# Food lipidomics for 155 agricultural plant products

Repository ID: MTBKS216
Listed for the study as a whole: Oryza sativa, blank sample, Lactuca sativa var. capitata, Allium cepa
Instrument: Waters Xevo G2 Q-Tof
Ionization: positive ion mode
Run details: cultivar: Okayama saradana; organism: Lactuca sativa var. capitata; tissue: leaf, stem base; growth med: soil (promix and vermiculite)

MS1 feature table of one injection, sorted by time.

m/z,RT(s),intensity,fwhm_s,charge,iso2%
896.5420,480,3.3e2,9,1,-
859.7741,481,7.0e2,7,-,-
860.7518,481,6.9e2,4,-,-
111.0912,481,4.2e2,4,-,-
715.5068,481,3.2e2,10,-,-
782.7227,482,5.8e2,3,-,-
894.5393,482,5.4e2,9,-,-
535.4398,482,3.7e2,10,-,-
822.8127,482,3.2e2,12,-,-
858.7582,482,1.4e3,6,-,-
695.4633,482,6.2e2,7,-,-
190.9601,482,5.9e2,6,-,-
899.5558,482,3.7e2,17,-,-
859.7485,483,1.2e3,5,-,-
606.6063,483,9.8e2,3,-,-
575.4953,483,4.3e2,4,-,-
538.4343,483,1.1e3,6,-,-
873.5848,483,6.1e2,5,-,-
925.7981,483,4.9e2,3,-,-
713.4953,483,4.2e2,3,-,-
392.2828,483,4.1e2,9,-,-
167.0360,483,4.0e2,3,-,-
760.5914,483,4.0e2,5,-,-
699.6305,483,3.8e2,5,-,-
964.7991,484,5.2e2,3,-,-
1130.3261,484,5.2e2,6,-,-
822.7530,484,3.3e2,4,-,-
690.5066,484,1.4e3,14,-,-
944.8269,484,8.6e2,1,-,-
767.6501,484,8.0e2,4,-,-
782.5729,484,7.0e2,3,-,-
334.2673,484,6.6e2,2,2,-
868.7511,484,5.3e2,4,1,-
848.7942,484,3.6e2,4,-,-
887.5729,484,3.4e2,5,2,-
807.7782,485,1.2e3,5,-,-
822.7407,485,7.2e2,3,-,-
588.5792,485,6.2e2,4,-,-
809.5451,485,6.0e2,4,-,-
782.7053,485,6.0e2,1,-,-
784.5569,485,5.5e2,3,-,-
1128.3175,485,4.2e2,5,-,-
591.6024,485,3.9e2,3,-,-
892.5529,485,3.8e2,2,-,-
756.5452,485,3.4e2,2,-,-
868.7672,485,5.3e2,2,-,-
963.8190,485,5.3e2,2,-,-
169.1338,485,4.5e2,14,-,-
673.4876,485,4.0e2,2,-,-
715.5211,485,3.9e2,3,-,-
591.6129,485,3.4e2,3,-,-
592.5998,485,5.9e2,2,-,-
641.5833,485,5.3e2,4,-,-
716.5296,485,4.5e2,2,-,-
171.1514,485,3.2e2,24,-,-
535.4226,485,5.3e2,2,-,-
699.6444,485,4.7e2,3,-,-
887.5433,485,3.4e2,1,-,-
861.7695,485,3.3e2,2,-,-
118.0833,485,3.1e2,2,-,-
170.1265,486,7.8e2,2,-,-
899.0640,486,6.1e2,2,-,-
807.7923,486,4.5e2,2,-,-
1038.8819,486,4.0e2,2,-,-
778.5337,486,3.8e2,2,-,-
893.5332,486,8.4e2,4,-,-
873.5786,486,7.6e2,2,-,-
149.0225,486,7.0e2,2,-,-
190.9581,486,6.3e2,3,-,-
963.8079,486,5.9e2,2,-,-
783.7506,486,5.1e2,1,-,-
1130.3036,486,3.7e2,4,1,-
808.5540,486,1.3e3,2,-,-
956.8205,486,1.0e3,2,-,-
821.7598,486,7.0e2,2,-,-
768.6624,486,6.0e2,4,-,-
888.7922,486,4.7e2,3,-,-
766.6511,486,1.0e3,3,-,-
147.9328,486,9.7e2,8,-,-
691.4996,486,4.9e2,2,-,-
708.6508,486,3.5e2,3,-,-
760.5760,486,3.5e2,4,-,-
892.5334,486,3.3e2,2,-,-
1037.8571,486,3.2e2,2,-,-
808.7428,487,8.8e2,9,-,-
188.9598,487,7.4e2,4,-,-
697.4815,487,5.1e2,3,-,-
937.8242,487,3.3e2,2,-,-
758.5711,487,9.1e2,5,-,-
970.8479,487,6.3e2,3,-,-
716.5081,487,5.8e2,2,-,-
756.5536,487,4.7e2,1,1,-
895.5466,487,4.4e2,2,-,-
795.7318,487,3.9e2,2,-,-
924.7984,487,8.9e2,1,-,-
535.4325,487,5.4e2,4,-,-
870.7438,487,4.9e2,2,-,-
587.5779,487,4.6e2,2,-,-
884.7671,488,7.7e2,5,-,-
712.4959,488,7.4e2,4,-,-
